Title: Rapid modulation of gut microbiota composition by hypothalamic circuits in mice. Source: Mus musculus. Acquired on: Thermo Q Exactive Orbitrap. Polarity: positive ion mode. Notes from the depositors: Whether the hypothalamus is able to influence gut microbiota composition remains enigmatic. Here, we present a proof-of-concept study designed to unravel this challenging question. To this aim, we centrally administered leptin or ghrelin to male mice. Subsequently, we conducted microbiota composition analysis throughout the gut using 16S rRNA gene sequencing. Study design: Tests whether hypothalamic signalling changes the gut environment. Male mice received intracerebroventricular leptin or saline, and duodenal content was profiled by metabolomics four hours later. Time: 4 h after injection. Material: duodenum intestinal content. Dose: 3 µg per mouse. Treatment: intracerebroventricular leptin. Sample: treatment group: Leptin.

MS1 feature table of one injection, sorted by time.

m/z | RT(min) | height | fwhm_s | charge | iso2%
123.0996 | 15.31 | 5.7e4 | 61 | - | -
240.1705 | 15.36 | 3.2e5 | 16 | - | -
326.1819 | 15.36 | 1.4e5 | 13 | - | -
121.0840 | 15.36 | 8.5e4 | 16 | - | -
156.1019 | 15.36 | 3.3e4 | 58 | - | -
326.3050 | 15.36 | 2.7e4 | 29 | - | -
227.1250 | 15.41 | 1.1e6 | 64 | - | -
115.0632 | 15.41 | 8.4e5 | 292 | - | -
160.0757 | 15.41 | 5.4e5 | 64 | - | -
319.1398 | 15.41 | 3.4e5 | 16 | - | -
168.0254 | 15.41 | 1.2e5 | 58 | - | -
74.0713 | 15.41 | 1.1e5 | 102 | - | -
209.0519 | 15.41 | 1.1e5 | 58 | - | -
110.0599 | 15.41 | 1.1e5 | 67 | - | -
140.0705 | 15.41 | 6.6e4 | 951 | - | -
184.1081 | 15.41 | 6.3e4 | 102 | - | -
200.1029 | 15.41 | 5.4e4 | 109 | - | -
212.1029 | 15.41 | 5.2e4 | 99 | - | -
447.0676 | 15.41 | 4.9e4 | 22 | - | -
226.1549 | 15.41 | 4.2e4 | 38 | - | -
130.0651 | 15.41 | 3.9e4 | 32 | - | -
332.2369 | 15.41 | 3.6e4 | 19 | - | -
132.1129 | 15.41 | 3.6e4 | 54 | - | -
95.0240 | 15.41 | 3.6e4 | 131 | - | -
409.3138 | 15.41 | 3.5e4 | 45 | - | -
146.0965 | 15.41 | 2.9e4 | 35 | - | -
85.0607 | 15.41 | 2.9e4 | 13 | - | -
416.2613 | 15.47 | 2.5e5 | 13 | - | -
375.2351 | 15.47 | 1.0e5 | 16 | - | -
308.0906 | 15.47 | 3.6e4 | 35 | - | -
361.2443 | 15.52 | 1.2e5 | 35 | - | -
147.0437 | 15.52 | 9.5e4 | 13 | - | -
260.1967 | 15.57 | 8.6e5 | 16 | - | -
317.2180 | 15.57 | 3.5e5 | 16 | - | -
478.7435 | 15.57 | 1.8e5 | 16 | - | -
356.1924 | 15.57 | 5.7e4 | 16 | - | -
389.2501 | 15.57 | 4.6e4 | 13 | - | -
288.2027 | 15.63 | 1.1e6 | 22 | 1 | -
190.0974 | 15.63 | 1.6e5 | 19 | - | -
103.0866 | 15.63 | 1.3e5 | 227 | - | -
170.0410 | 15.63 | 7.0e4 | 54 | - | -
177.9961 | 15.63 | 5.5e4 | 70 | - | -
72.0445 | 15.63 | 3.6e4 | 54 | - | -
145.0971 | 15.63 | 2.7e4 | 29 | - | -
147.0845 | 15.68 | 4.0e4 | 51 | - | -
515.3182 | 15.68 | 3.3e4 | 19 | - | -
166.0725 | 15.68 | 3.1e4 | 67 | - | -
383.2036 | 15.74 | 1.3e5 | 19 | - | -
188.1393 | 15.74 | 1.0e5 | 134 | - | -
775.3937 | 15.74 | 8.8e4 | 13 | - | -
400.2953 | 15.74 | 5.6e4 | 112 | - | -
230.1862 | 15.74 | 5.0e4 | 166 | - | -
144.9821 | 15.79 | 1.1e6 | 48 | - | -
255.1449 | 15.79 | 5.9e5 | 13 | - | -
114.0623 | 15.79 | 5.4e5 | 86 | - | -
129.0658 | 15.79 | 3.5e5 | 469 | - | -
131.1179 | 15.79 | 1.4e5 | 77 | - | -
374.2392 | 15.79 | 1.0e5 | 26 | - | -
345.2239 | 15.79 | 9.5e4 | 10 | - | -
258.1811 | 15.79 | 7.0e4 | 13 | - | -
222.1488 | 15.79 | 6.3e4 | 35 | - | -
132.0967 | 15.79 | 6.0e4 | 51 | - | -
611.5431 | 15.79 | 5.1e4 | 611 | - | -
206.0773 | 15.79 | 4.4e4 | 16 | - | -
506.4926 | 15.79 | 4.3e4 | 80 | - | -
214.1185 | 15.79 | 3.8e4 | 89 | - | -
204.1230 | 15.79 | 3.6e4 | 29 | - | -
90.0884 | 15.79 | 3.6e4 | 38 | - | -
141.0481 | 15.79 | 3.5e4 | 32 | - | -
267.1715 | 15.79 | 3.4e4 | 42 | - | -
201.9909 | 15.79 | 3.4e4 | 22 | - | -
160.1080 | 15.79 | 3.0e4 | 38 | - | -
172.1525 | 15.79 | 2.9e4 | 22 | - | -
136.0618 | 15.84 | 1.4e6 | 485 | 1 | -
464.2535 | 15.84 | 1.8e5 | 13 | - | -
388.2543 | 15.84 | 1.2e5 | 22 | - | -
83.0407 | 15.84 | 1.1e5 | 32 | - | -
129.1046 | 15.84 | 1.1e5 | 19 | - | -
121.0841 | 15.84 | 9.6e4 | 57 | - | -
217.1545 | 15.84 | 8.2e4 | 26 | - | -
121.0760 | 15.84 | 7.9e4 | 22 | - | -
105.0698 | 15.84 | 6.8e4 | 48 | - | -
190.1074 | 15.84 | 6.3e4 | 99 | - | -
170.0811 | 15.84 | 6.3e4 | 163 | - | -
128.1432 | 15.84 | 6.2e4 | 42 | - | -
165.1022 | 15.84 | 5.7e4 | 244 | - | -
123.9408 | 15.84 | 5.1e4 | 32 | - | -
116.0671 | 15.84 | 5.0e4 | 77 | - | -
103.0543 | 15.84 | 4.3e4 | 29 | - | -
377.2989 | 15.84 | 3.9e4 | 67 | - | -
80.9480 | 15.84 | 3.8e4 | 45 | - | -
164.1070 | 15.84 | 3.6e4 | 405 | - | -
144.1383 | 15.84 | 3.5e4 | 74 | - | -
310.3100 | 15.84 | 3.4e4 | 54 | - | -
177.0870 | 15.84 | 3.3e4 | 32 | - | -
174.1488 | 15.84 | 2.9e4 | 29 | - | -
376.3413 | 15.84 | 2.8e4 | 22 | - | -
137.0458 | 15.95 | 1.3e6 | 16 | - | -
271.1523 | 15.95 | 4.3e5 | 13 | 2 | -
61.0399 | 15.95 | 3.2e5 | 141 | - | -
